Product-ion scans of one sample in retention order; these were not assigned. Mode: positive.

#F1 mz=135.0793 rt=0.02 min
83.0247 ... 4%; 84.0325 ... 12%; 93.0453 ... 100%; 94.0531 ... 79%; 135.0792 ... 64%

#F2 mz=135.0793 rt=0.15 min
84.0325 ... 12%; 93.0453 ... 100%; 94.0531 ... 80%; 135.0792 ... 63%

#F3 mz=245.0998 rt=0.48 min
57.0708 ... 4%; 72.0814 ... 5%; 72.9381 ... 3%; 84.0450 ... 5%; 91.9638 ... 4%
131.9744 ... 4%; 133.9016 ... 4%; 157.1137 ... 3%; 172.1330 ... 7%; 212.1413 ... 4%
245.0996 ... 100%

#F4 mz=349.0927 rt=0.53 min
72.9938 ... 6%; 111.0441 ... 8%; 121.0961 ... 6%; 126.0631 ... 8%; 169.0494 ... 17%
170.0533 ... 20%; 331.0842 ... 6%; 349.0925 ... 100%

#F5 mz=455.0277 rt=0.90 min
135.0446 ... 11%; 145.0288 ... 12%; 163.0394 ... 100%; 164.0425 ... 4%; 234.9690 ... 11%
252.9795 ... 25%; 302.9955 ... 4%; 330.9914 ... 5%; 337.0929 ... 4%; 363.0154 ... 5%
409.0206 ... 22%

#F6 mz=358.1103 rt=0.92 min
136.0481 ... 8%; 145.0290 ... 7%; 163.0393 ... 57%; 164.0427 ... 100%; 165.0445 ... 43%
166.0474 ... 43%

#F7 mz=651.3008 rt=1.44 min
97.9143 ... 5%; 108.0423 ... 7%; 117.8898 ... 3%; 122.0580 ... 12%; 138.8996 ... 4%
157.0432 ... 4%; 217.9458 ... 5%; 329.1474 ... 60%; 341.1423 ... 6%; 369.1446 ... 9%
462.3471 ... 4%; 499.2536 ... 12%; 530.4612 ... 5%; 651.3012 ... 100%

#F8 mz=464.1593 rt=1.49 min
103.0548 ... 11%; 131.0494 ... 100%; 163.0755 ... 51%

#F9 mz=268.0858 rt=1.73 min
171.0331 ... 9%; 189.0434 ... 20%; 209.0486 ... 6%; 227.0588 ... 46%; 245.0697 ... 100%
263.0805 ... 86%

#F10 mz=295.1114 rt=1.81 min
50.9280 ... 4%; 57.0342 ... 5%; 73.0292 ... 10%; 84.0462 ... 4%; 85.0292 ... 12%
97.0290 ... 6%; 115.0636 ... 5%; 133.0499 ... 12%; 175.8232 ... 5%; 295.1100 ... 100%

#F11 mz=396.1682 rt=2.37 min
56.9654 ... 10%; 107.0493 ... 7%; 131.0011 ... 10%; 135.0802 ... 100%; 136.0836 ... 33%
137.0861 ... 18%; 149.0116 ... 10%; 171.0568 ... 13%; 180.0613 ... 55%; 184.0640 ... 6%
189.0663 ... 10%; 191.1062 ... 8%; 193.0690 ... 13%; 199.0688 ... 7%; 208.0743 ... 88%
209.1166 ... 56%; 210.1201 ... 51%; 211.1222 ... 53%; 217.0800 ... 20%; 292.2250 ... 6%
379.2004 ... 8%; 396.1693 ... 81%

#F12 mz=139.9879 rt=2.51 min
56.9656 ... 6%; 57.9356 ... 4%; 74.0972 ... 100%; 114.0893 ... 16%; 116.9722 ... 21%

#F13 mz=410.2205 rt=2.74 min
56.9655 ... 4%; 217.0741 ... 5%; 229.0742 ... 57%; 247.0844 ... 59%; 269.1066 ... 5%
333.1728 ... 24%; 351.1833 ... 44%; 369.1937 ... 82%; 387.2044 ... 100%; 410.2203 ... 7%

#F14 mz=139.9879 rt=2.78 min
74.0972 ... 100%; 114.0892 ... 15%; 116.9722 ... 23%

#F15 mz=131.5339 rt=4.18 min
86.0972 ... 11%; 88.0049 ... 73%; 97.0101 ... 100%; 106.0153 ... 11%; 115.9645 ... 22%
116.9723 ... 8%

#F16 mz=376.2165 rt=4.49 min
56.9658 ... 10%; 97.9206 ... 4%; 317.1796 ... 20%; 335.1892 ... 100%; 348.1383 ... 5%
353.2011 ... 30%

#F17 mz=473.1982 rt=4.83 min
78.9364 ... 5%; 81.9521 ... 5%; 92.0076 ... 5%; 154.9419 ... 11%; 159.0156 ... 5%
172.9527 ... 31%; 210.9681 ... 9%; 228.9783 ... 23%; 268.9288 ... 6%; 319.1953 ... 9%
337.2051 ... 25%; 353.2832 ... 6%; 455.1839 ... 12%; 473.1982 ... 100%

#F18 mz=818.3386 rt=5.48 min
57.0345 ... 33%; 131.0341 ... 100%; 135.0803 ... 9%; 173.0961 ... 15%; 219.1021 ... 4%
265.1070 ... 30%; 577.2457 ... 10%; 818.3352 ... 14%

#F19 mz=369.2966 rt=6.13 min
54.0372 ... 2%; 60.0816 ... 2%; 89.0597 ... 2%; 109.1011 ... 2%; 228.2418 ... 3%
369.2973 ... 100%

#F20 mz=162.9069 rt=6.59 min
54.0806 ... 27%; 57.0709 ... 35%; 107.0708 ... 32%; 122.0718 ... 29%; 133.0286 ... 100%
135.0441 ... 78%

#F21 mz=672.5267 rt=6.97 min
73.0660 ... 7%; 89.0603 ... 100%; 90.8751 ... 6%; 110.9815 ... 7%; 127.8885 ... 6%
133.0857 ... 42%; 177.1117 ... 14%; 190.8865 ... 6%; 200.9421 ... 6%; 236.7401 ... 7%
238.9406 ... 7%; 301.2280 ... 7%; 315.3333 ... 6%; 459.2769 ... 29%; 672.5208 ... 20%

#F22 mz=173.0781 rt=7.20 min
82.8655 ... 5%; 91.0295 ... 8%; 105.0449 ... 11%; 132.0555 ... 16%; 146.0713 ... 5%
173.0790 ... 100%

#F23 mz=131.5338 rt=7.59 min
62.9300 ... 9%; 88.0049 ... 74%; 91.0297 ... 8%; 97.0101 ... 100%; 106.0153 ... 12%
115.9644 ... 24%; 116.9724 ... 9%; 121.9664 ... 8%

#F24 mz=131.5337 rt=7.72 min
62.9300 ... 9%; 88.0049 ... 83%; 91.0297 ... 15%; 97.0101 ... 100%; 106.0152 ... 10%
111.0205 ... 4%; 115.9644 ... 23%; 116.9724 ... 9%; 121.9664 ... 8%

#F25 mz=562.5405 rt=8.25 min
57.0710 ... 6%; 78.0876 ... 6%; 89.0604 ... 100%; 90.9770 ... 7%; 112.9111 ... 6%
133.0862 ... 36%; 149.0333 ... 7%; 158.9645 ... 6%; 195.1231 ... 76%; 429.7686 ... 8%
518.5252 ... 7%; 562.5444 ... 16%

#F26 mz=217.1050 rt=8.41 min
84.9604 ... 16%; 151.9407 ... 24%; 152.9377 ... 8%; 152.9634 ... 6%; 170.9500 ... 8%
172.0970 ... 15%; 217.1048 ... 100%

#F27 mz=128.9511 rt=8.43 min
85.0076 ... 21%; 86.0071 ... 100%; 94.0128 ... 6%; 95.0124 ... 23%; 111.9688 ... 25%
112.0999 ... 28%

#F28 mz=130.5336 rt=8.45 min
87.0047 ... 100%; 96.0099 ... 14%; 113.9640 ... 25%

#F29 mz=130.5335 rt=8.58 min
71.9301 ... 5%; 77.9994 ... 4%; 87.0047 ... 100%; 96.0099 ... 16%; 107.9509 ... 4%
113.9640 ... 25%; 125.9612 ... 10%

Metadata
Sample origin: Solanum tuberosum
Instrument: Orbitrap
This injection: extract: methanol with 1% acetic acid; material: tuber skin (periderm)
